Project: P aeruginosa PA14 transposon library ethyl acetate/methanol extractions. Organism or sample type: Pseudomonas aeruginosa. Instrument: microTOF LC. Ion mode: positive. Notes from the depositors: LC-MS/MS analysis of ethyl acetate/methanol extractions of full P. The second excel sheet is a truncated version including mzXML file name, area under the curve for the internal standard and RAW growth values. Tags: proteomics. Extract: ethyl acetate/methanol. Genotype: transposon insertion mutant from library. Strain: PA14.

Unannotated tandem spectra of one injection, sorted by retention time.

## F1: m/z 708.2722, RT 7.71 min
very strong, 60-100%	667.236
strong, 25-60%	669.232,668.237
medium, 5-25%	651.207,653.196,670.236,383.082,299.021,667.747,433.116,685.245,301.019,652.214
weak, 0-5%	385.084,671.221,315.055,595.148,317.033,415.102

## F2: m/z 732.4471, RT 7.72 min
very strong, 60-100%	732.437,526.274
medium, 5-25%	258.148,286.174,676.366,206.165,509.265,146.059,191.142,474.272,575.271,522.191,527.293,545.309,627.513,338.114,369.110,500.372,319.298,372.080,144.071,240.138

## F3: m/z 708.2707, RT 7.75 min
very strong, 60-100%	667.236,669.230
strong, 25-60%	668.243
medium, 5-25%	333.038,651.197,401.075,670.235,383.089,419.119,667.755,433.119,652.217,409.087,317.039,635.182,653.186,301.025,315.053,671.215,260.164,370.054,244.179

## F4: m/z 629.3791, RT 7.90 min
very strong, 60-100%	629.379
medium, 5-25%	626.399,627.540,603.418,612.234,535.370,256.064

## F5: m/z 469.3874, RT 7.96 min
very strong, 60-100%	368.356
strong, 25-60%	311.299,287.175,172.115
medium, 5-25%	369.352,328.329,116.053,85.068,81.069,312.308,198.092,177.070,222.902,287.275,326.861,370.350,83.085,102.089
weak, 0-5%	251.101,299.348,467.404,329.326

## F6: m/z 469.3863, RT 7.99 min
very strong, 60-100%	368.348
strong, 25-60%	311.292
medium, 5-25%	287.174,328.330,369.354,172.118,413.384,329.322,370.352,116.054,109.102,467.378,312.291,85.065,175.056,394.355,227.194,242.280,84.081,123.120
weak, 0-5%	173.105,450.440

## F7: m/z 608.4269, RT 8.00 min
very strong, 60-100%	608.420
weak, 0-5%	452.323,140.075,605.368,221.096,606.520,567.460,225.114,284.257,565.445

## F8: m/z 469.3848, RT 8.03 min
very strong, 60-100%	368.354,311.294
strong, 25-60%	172.114,287.169,369.354
medium, 5-25%	328.317,116.055,312.293,394.375,286.040,466.434,305.186,466.539,249.264,329.307,288.181,104.974,286.280,218.083,312.185,370.348,467.323

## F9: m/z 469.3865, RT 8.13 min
very strong, 60-100%	368.354,311.296
strong, 25-60%	172.117,369.352
medium, 5-25%	328.321,329.319,123.116,312.290,102.095,288.198,90.978,97.103,238.033,103.096,116.054,163.148,286.044,305.187,81.075,287.181,366.959,466.386
